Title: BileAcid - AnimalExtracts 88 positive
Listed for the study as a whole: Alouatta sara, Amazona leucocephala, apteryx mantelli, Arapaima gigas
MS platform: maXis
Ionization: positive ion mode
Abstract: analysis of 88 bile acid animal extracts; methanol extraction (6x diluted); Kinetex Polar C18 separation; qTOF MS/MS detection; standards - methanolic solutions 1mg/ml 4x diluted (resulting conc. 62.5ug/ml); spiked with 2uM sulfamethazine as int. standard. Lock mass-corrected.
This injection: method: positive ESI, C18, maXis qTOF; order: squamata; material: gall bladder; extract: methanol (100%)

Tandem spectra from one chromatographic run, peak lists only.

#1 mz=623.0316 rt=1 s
big peaks (>50%):
540.0063	623.0320
mid-size peaks (15-50%):
393.9700	455.9862	475.9933	477.9894	558.0173
small peaks (<15%):
287.9491	289.9424	331.9539	351.9600	353.9552	373.9645	413.9757	415.9718	457.9819	478.9919	541.0085

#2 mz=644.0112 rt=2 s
big peaks (>50%):
644.0137
mid-size peaks (15-50%):
602.0246
small peaks (<15%):
106.0487	147.9523	240.9566	467.9447	561.9949	582.0131	603.0261	604.0438	639.9711	641.0186

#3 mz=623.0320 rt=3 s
big peaks (>50%):
540.0062	623.0320
mid-size peaks (15-50%):
393.9714	455.9869	475.9943	477.9899	558.0152
small peaks (<15%):
287.9482	289.9435	290.9293	331.9541	351.9605	353.9564	413.9764	415.9717	457.9828	478.9864	541.0076

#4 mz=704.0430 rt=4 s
big peaks (>50%):
644.0114
mid-size peaks (15-50%):
602.0175	645.0048
small peaks (<15%):
510.1046	565.3275	582.0176	622.0544	645.9958	685.9807

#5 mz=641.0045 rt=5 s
big peaks (>50%):
602.0184
mid-size peaks (15-50%):
603.0220
small peaks (<15%):
336.9546	518.0043	582.0217

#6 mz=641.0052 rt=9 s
big peaks (>50%):
602.0236
mid-size peaks (15-50%):
518.0121	540.0016	641.0027
small peaks (<15%):
271.9368	274.9300	622.0587

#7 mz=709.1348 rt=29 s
big peaks (>50%):
622.0279
mid-size peaks (15-50%):
623.0308
small peaks (<15%):
370.9702	413.9650	539.9993	602.0244	604.0131	624.0383	685.9756	705.9888

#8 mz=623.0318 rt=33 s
big peaks (>50%):
540.0076	623.0336
mid-size peaks (15-50%):
393.9713	455.9888	475.9935	477.9893	558.0164
small peaks (<15%):
289.9437	331.9544	351.9608	353.9573	413.9775	415.9720	457.9838	541.0088	559.0179

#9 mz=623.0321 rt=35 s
big peaks (>50%):
540.0073	623.0333
mid-size peaks (15-50%):
393.9719	455.9888	475.9936	477.9900	558.0182
small peaks (<15%):
287.9472	289.9443	331.9550	351.9618	353.9572	373.9684	413.9784	415.9724	457.9825	541.0104

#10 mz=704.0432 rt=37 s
big peaks (>50%):
644.0144
mid-size peaks (15-50%):
602.0227	645.0078
small peaks (<15%):
535.9139

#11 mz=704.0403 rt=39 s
big peaks (>50%):
644.0108
mid-size peaks (15-50%):
602.0195
small peaks (<15%):
145.0130	174.9771	562.0060	582.0095	604.0312	622.0315	645.0190	685.9907

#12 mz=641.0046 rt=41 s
big peaks (>50%):
602.0281
mid-size peaks (15-50%):
603.0283

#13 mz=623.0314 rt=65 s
big peaks (>50%):
540.0057	623.0325
mid-size peaks (15-50%):
393.9695	455.9881	475.9926	477.9884	558.0168
small peaks (<15%):
289.9430	331.9538	351.9604	353.9570	395.9642	413.9751	415.9724	457.9832	478.9840	541.0084	559.0171

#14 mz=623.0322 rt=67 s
big peaks (>50%):
540.0060	623.0320
mid-size peaks (15-50%):
393.9696	455.9867	475.9935	477.9891	558.0158
small peaks (<15%):
289.9453	290.9278	331.9536	351.9588	353.9550	395.9666	413.9759	415.9732	457.9824	478.9892	541.0079

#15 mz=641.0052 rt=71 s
big peaks (>50%):
602.0196
mid-size peaks (15-50%):
540.0350	603.0269	640.9968
small peaks (<15%):
622.0253

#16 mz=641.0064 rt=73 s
big peaks (>50%):
602.0175
small peaks (<15%):
320.4922	498.4975	603.0096

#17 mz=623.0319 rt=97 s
big peaks (>50%):
540.0059	623.0316
mid-size peaks (15-50%):
393.9708	455.9872	475.9944	477.9897	558.0168
small peaks (<15%):
269.9375	287.9493	289.9414	331.9538	351.9583	353.9566	395.9655	413.9778	415.9724	457.9821	541.0106

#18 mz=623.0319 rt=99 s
big peaks (>50%):
540.0059	623.0320
mid-size peaks (15-50%):
393.9706	455.9874	475.9940	477.9895	558.0158
small peaks (<15%):
287.9487	289.9431	291.9400	331.9531	351.9610	413.9757	415.9702	457.9841	478.9850	541.0098

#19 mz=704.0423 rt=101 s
big peaks (>50%):
644.0108
mid-size peaks (15-50%):
645.0280
small peaks (<15%):
252.9333	456.8411	539.9979	602.0164	685.9774

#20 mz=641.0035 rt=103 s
big peaks (>50%):
602.0208
mid-size peaks (15-50%):
640.9976
small peaks (<15%):
288.9100	448.1398

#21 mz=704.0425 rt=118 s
big peaks (>50%):
644.0145
small peaks (<15%):
582.0298	602.0225	603.0121	638.9930	645.0197	657.9805	685.9705

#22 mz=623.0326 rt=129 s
big peaks (>50%):
540.0059	623.0318
mid-size peaks (15-50%):
393.9702	413.9770	455.9863	475.9937	477.9893	558.0162
small peaks (<15%):
269.9366	289.9425	331.9538	351.9599	395.9633	415.9733	457.9834	478.9865	541.0076	559.0184

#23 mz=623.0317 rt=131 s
big peaks (>50%):
540.0070	623.0329
mid-size peaks (15-50%):
393.9708	455.9873	475.9939	477.9889	558.0164
small peaks (<15%):
287.9482	289.9444	331.9543	333.9500	351.9589	373.9637	413.9767	415.9736	457.9843	478.9885	541.0079

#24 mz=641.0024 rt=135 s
big peaks (>50%):
602.0198
small peaks (<15%):
371.9763	582.0063	603.0141	640.9982

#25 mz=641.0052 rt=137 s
big peaks (>50%):
602.0290
mid-size peaks (15-50%):
641.0025
small peaks (<15%):
568.7001	582.0201	603.0315	622.0424

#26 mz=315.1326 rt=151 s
big peaks (>50%):
255.1111
mid-size peaks (15-50%):
256.1179	315.1335
small peaks (<15%):
149.0595	227.1179	251.1202	257.1371	267.1204	269.1247	297.1234

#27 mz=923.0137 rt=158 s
big peaks (>50%):
301.0742
mid-size peaks (15-50%):
302.0762	923.0140
small peaks (<15%):
303.0695	644.0129

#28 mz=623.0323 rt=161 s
big peaks (>50%):
540.0056	623.0314
mid-size peaks (15-50%):
393.9702	455.9863	475.9951	477.9891	558.0170
small peaks (<15%):
269.9355	287.9464	289.9428	331.9526	351.9597	353.9566	413.9780	415.9726	457.9842	478.9881	541.0094

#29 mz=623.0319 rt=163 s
big peaks (>50%):
540.0060	623.0317
mid-size peaks (15-50%):
393.9690	455.9877	475.9940	477.9888	558.0178
small peaks (<15%):
289.9438	291.9389	331.9534	351.9608	353.9543	395.9671	413.9778	415.9734	457.9830	541.0084

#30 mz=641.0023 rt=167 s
big peaks (>50%):
602.0260
small peaks (<15%):
148.0588	478.2306	489.1464	540.0153	582.0101	602.6946	603.0363	615.9756

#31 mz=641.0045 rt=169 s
big peaks (>50%):
602.0226
small peaks (<15%):
241.0782	242.1099	277.1440	290.9812	329.0354	342.1773	402.9874	622.0468

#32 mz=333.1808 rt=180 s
big peaks (>50%):
273.1228
mid-size peaks (15-50%):
291.1310
small peaks (<15%):
120.0447	167.0708	184.1083	199.1243	210.1105	214.1128	225.0817	226.0822	227.1148	245.1297	255.1124	274.1278	289.1210	292.1366	298.1448	315.1719

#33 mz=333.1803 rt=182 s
big peaks (>50%):
273.1241
mid-size peaks (15-50%):
227.1175	245.1267	274.1265	291.1319
small peaks (<15%):
182.1062	210.9462	211.1187	212.0809	214.1099	223.0914	225.0766	229.1059	261.1248	267.1027	285.1069	292.1405	300.1343

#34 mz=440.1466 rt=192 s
big peaks (>50%):
255.1149	257.1268	283.1070
mid-size peaks (15-50%):
241.0977	256.1163	284.1099	285.1218
small peaks (<15%):
184.0716	226.0803	227.1223	238.0766	240.0921	266.0790	268.0851	269.0944	286.1254	343.0682	408.1180

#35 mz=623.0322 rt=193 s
big peaks (>50%):
540.0059	623.0322
mid-size peaks (15-50%):
393.9696	455.9876	475.9931	477.9886	558.0165
small peaks (<15%):
289.9433	331.9553	351.9603	353.9550	373.9644	395.9662	413.9774	415.9725	457.9839	478.9883	541.0085

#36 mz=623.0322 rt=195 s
big peaks (>50%):
540.0060	623.0320
mid-size peaks (15-50%):
393.9705	455.9875	475.9935	477.9888	558.0167
small peaks (<15%):
269.9358	287.9480	289.9423	331.9536	351.9595	353.9545	373.9627	413.9767	415.9738	457.9834	541.0096

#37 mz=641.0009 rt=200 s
big peaks (>50%):
602.0262
mid-size peaks (15-50%):
641.0045
small peaks (<15%):
236.0816	304.9907	363.0927	413.2569	455.9735	518.0028	540.0142	542.2442	563.2706	574.2789	582.0186	603.0229	622.0286

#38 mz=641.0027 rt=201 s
big peaks (>50%):
602.0197
mid-size peaks (15-50%):
603.0332
small peaks (<15%):
174.1411	204.1331	304.8755	398.1318	458.1094	640.9963

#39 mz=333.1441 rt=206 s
big peaks (>50%):
255.1143
mid-size peaks (15-50%):
227.1177	240.0878	241.0963	256.1182
small peaks (<15%):
170.0956	199.1275	210.0898	212.0959	213.1069	226.0727	227.0825	228.0958	229.0968	238.0887	242.1060	273.1221	283.1065

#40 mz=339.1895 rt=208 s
big peaks (>50%):
164.0698
mid-size peaks (15-50%):
136.0774
small peaks (<15%):
106.0663	137.0802	140.0680	152.0826	156.0988	165.0727	182.0748	183.0844	202.1109	215.0907	244.1166	258.0610	287.9391	289.1516	306.1523	324.0778

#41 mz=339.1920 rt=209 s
big peaks (>50%):
136.0775	164.0709
small peaks (<15%):
119.0896	138.0918	165.0741	182.0535	182.0815	193.0630	227.0822	233.0443	257.1109

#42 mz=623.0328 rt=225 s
big peaks (>50%):
540.0062	623.0331
mid-size peaks (15-50%):
393.9708	455.9879	475.9933	477.9893	558.0163
small peaks (<15%):
289.9444	331.9532	351.9601	353.9539	373.9655	395.9641	413.9777	415.9720	457.9842	478.9874	541.0099

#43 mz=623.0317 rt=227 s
big peaks (>50%):
540.0052	623.0326
mid-size peaks (15-50%):
393.9696	413.9770	455.9860	475.9941	477.9889	558.0159
small peaks (<15%):
287.9474	289.9425	331.9537	351.9586	353.9543	415.9724	457.9810	478.9922	541.0073	559.0214

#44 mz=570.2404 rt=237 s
big peaks (>50%):
570.2393
small peaks (<15%):
148.0060	184.0774	208.0908	238.0656	264.1359	319.1142	347.2414	417.3254	455.2990	490.0060	491.3293	500.2471	518.2551	536.2621	552.2315	554.2422	554.3137

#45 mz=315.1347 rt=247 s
big peaks (>50%):
226.0737	241.0984
mid-size peaks (15-50%):
212.0939	213.1026	227.1159	240.0914	255.1156
small peaks (<15%):
184.0980	198.0811	199.0868	199.1215	210.0929	211.0860	214.1038	225.0648	227.0830	256.1187	283.1175

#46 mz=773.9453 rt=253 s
big peaks (>50%):
462.2664
mid-size peaks (15-50%):
337.2525	463.2697	480.2778	498.2865
small peaks (<15%):
319.2403	338.2563	464.2694	481.2796	482.2776	499.2928	500.2892	516.2969	517.3002

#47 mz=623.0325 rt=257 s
big peaks (>50%):
540.0059	623.0312
mid-size peaks (15-50%):
393.9698	455.9868	475.9938	477.9886	558.0155
small peaks (<15%):
289.9435	331.9532	351.9597	413.9765	415.9723	457.9828	541.0075

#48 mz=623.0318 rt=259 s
big peaks (>50%):
540.0057	623.0313
mid-size peaks (15-50%):
393.9705	455.9868	475.9939	477.9891	558.0157
small peaks (<15%):
287.9471	289.9426	291.9383	331.9530	351.9598	353.9561	413.9764	415.9725	457.9827	478.9896	541.0078

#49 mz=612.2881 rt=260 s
big peaks (>50%):
612.2875
small peaks (<15%):
219.9998	254.2026	256.0138	524.2861	538.2579	540.2598	542.2885	552.1986	556.2539	558.2803	576.2615	576.2997	578.3154	592.2513	594.2773	595.2717	596.3282

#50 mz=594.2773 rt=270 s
big peaks (>50%):
148.0044	594.2775
mid-size peaks (15-50%):
415.2597	522.2649	524.2758	540.2752	542.2849	558.2850	560.2958	575.2598	576.2731
small peaks (<15%):
319.2415	347.2759	377.2823	520.3123	541.2709	557.2419	561.2975

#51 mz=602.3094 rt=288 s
big peaks (>50%):
602.3105
small peaks (<15%):
184.0739	215.1005	226.0100	277.1351	285.1196	504.3153	526.3000	558.2429	559.2424	576.2374	578.2678	582.2736	594.2529	596.2957	597.2979	599.2893	600.2832

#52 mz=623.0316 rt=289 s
big peaks (>50%):
540.0054	623.0319
mid-size peaks (15-50%):
393.9705	455.9884	475.9926	477.9893	558.0164
small peaks (<15%):
287.9478	289.9440	331.9531	333.9507	351.9597	413.9766	415.9731	457.9825	478.9890	541.0065	559.0200

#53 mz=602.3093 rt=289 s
big peaks (>50%):
602.3078
small peaks (<15%):
153.0870	229.0665	311.1393	437.2389	467.2578	504.3043	558.2408	566.2772	596.3049	600.2906

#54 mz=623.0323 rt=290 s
big peaks (>50%):
540.0051	623.0314
mid-size peaks (15-50%):
393.9713	455.9874	475.9945	477.9899	558.0164
small peaks (<15%):
125.9924	269.9368	289.9428	290.9272	291.9404	331.9528	351.9590	413.9778	415.9727	457.9823	541.0085

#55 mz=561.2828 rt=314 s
big peaks (>50%):
142.9387	561.2840
small peaks (<15%):
121.0834	162.1394	189.1558	248.1098	359.0932	441.3290	442.3350	449.1996	459.3455	505.3086	544.2558

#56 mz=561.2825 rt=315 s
big peaks (>50%):
142.9367	528.3160	561.2842
mid-size peaks (15-50%):
148.0056
small peaks (<15%):
104.1071	160.9440	184.0759	201.1611	215.1847	240.1452	300.2347	365.3237	381.3148	403.3138	441.3395	506.3340	507.3272	546.3287

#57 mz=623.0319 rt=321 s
big peaks (>50%):
540.0059	623.0317
mid-size peaks (15-50%):
393.9706	455.9869	475.9943	477.9897	558.0166
small peaks (<15%):
289.9459	290.9280	331.9539	351.9607	413.9755	415.9724	457.9839	541.0085	559.0196

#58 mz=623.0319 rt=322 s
big peaks (>50%):
540.0063	623.0327
mid-size peaks (15-50%):
393.9716	455.9878	475.9950	477.9893	558.0170
small peaks (<15%):
125.9921	289.9430	331.9544	351.9613	353.9547	395.9641	413.9779	415.9720	457.9844	478.9869	541.0089

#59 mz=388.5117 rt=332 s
big peaks (>50%):
369.2783
mid-size peaks (15-50%):
159.1179	171.1154	199.1477	209.1325	211.1470	213.1646	225.1636	227.1436	227.1807	259.1675	337.2496	370.2802
small peaks (<15%):
147.1154	185.1292	229.1594	275.1978	319.2394

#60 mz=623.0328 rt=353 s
big peaks (>50%):
540.0053	623.0323
mid-size peaks (15-50%):
393.9706	455.9865	475.9930	477.9894	558.0173
small peaks (<15%):
269.9362	287.9466	289.9449	331.9534	351.9580	353.9566	395.9653	413.9771	415.9725	457.9875	541.0090

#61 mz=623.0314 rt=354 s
big peaks (>50%):
540.0069	623.0309
mid-size peaks (15-50%):
393.9707	455.9868	475.9935	477.9894	558.0164
small peaks (<15%):
289.9449	311.9492	331.9533	351.9592	353.9576	413.9775	415.9732	457.9845	478.9899	541.0103	559.0164

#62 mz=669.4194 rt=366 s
big peaks (>50%):
669.4188
small peaks (<15%):
172.0346	184.0769	274.1401	290.0539	466.3253	622.0416

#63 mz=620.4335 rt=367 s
big peaks (>50%):
540.0059
mid-size peaks (15-50%):
393.9694	455.9886	475.9925	477.9886	558.0161
small peaks (<15%):
289.9411	291.9399	331.9532	351.9587	353.9550	373.9682	395.9652	413.9771	415.9718	457.9828	541.0076	559.0217

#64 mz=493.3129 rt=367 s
big peaks (>50%):
493.3125
mid-size peaks (15-50%):
184.0732
small peaks (<15%):
104.1071	171.0640	199.1924	224.9310	439.8368

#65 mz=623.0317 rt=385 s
big peaks (>50%):
540.0060	623.0314
mid-size peaks (15-50%):
393.9714	455.9868	475.9928	477.9901	558.0162
small peaks (<15%):
184.0741	289.9421	290.9259	331.9536	351.9575	353.9572	373.9648	413.9764	415.9724	457.9833	541.0082

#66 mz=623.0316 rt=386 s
big peaks (>50%):
540.0065	623.0317
mid-size peaks (15-50%):
393.9703	413.9772	415.9723	455.9885	475.9932	477.9895	558.0156
small peaks (<15%):
184.0744	269.9379	289.9439	291.9377	331.9550	351.9597	457.9864	478.9901	541.0091

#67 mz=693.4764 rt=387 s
big peaks (>50%):
693.4770
mid-size peaks (15-50%):
184.0731
small peaks (<15%):
185.0736	314.9206	355.2488	453.1934	540.0062	602.0295	622.0282

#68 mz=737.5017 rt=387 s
big peaks (>50%):
737.5043
mid-size peaks (15-50%):
184.0717
small peaks (<15%):
132.0083	146.9856	168.9565	258.1165	341.2512	408.0133	602.0205

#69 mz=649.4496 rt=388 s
big peaks (>50%):
649.4495
mid-size peaks (15-50%):
184.0724
small peaks (<15%):
185.0750	224.1008	321.0697

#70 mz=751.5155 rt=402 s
big peaks (>50%):
751.5193
small peaks (<15%):
133.0874	136.1079	146.9846	162.9941	177.1064	184.0723	185.0751	309.0606	343.2308	434.2842	540.0074	552.7397	622.0262	711.9257	729.9403

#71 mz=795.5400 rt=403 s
big peaks (>50%):
795.5456
small peaks (<15%):
100.1144	104.1083	133.0819	134.0945	177.1135	184.0714	226.9810	247.0871	260.9281	711.9358	729.9252	749.9559

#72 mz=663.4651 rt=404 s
big peaks (>50%):
663.4648
mid-size peaks (15-50%):
184.0743

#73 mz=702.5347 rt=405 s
big peaks (>50%):
184.0724
mid-size peaks (15-50%):
133.0862	503.3033
small peaks (<15%):
117.0920	177.1133	178.1116	179.1293	185.0760	222.1429	228.0210	283.1785	353.2261	415.2552	459.2866	504.3031	505.3114	643.9953	702.5313

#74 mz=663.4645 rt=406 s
big peaks (>50%):
663.4647
mid-size peaks (15-50%):
184.0731
small peaks (<15%):
117.0928	136.0609	177.1103	185.0695	635.7075
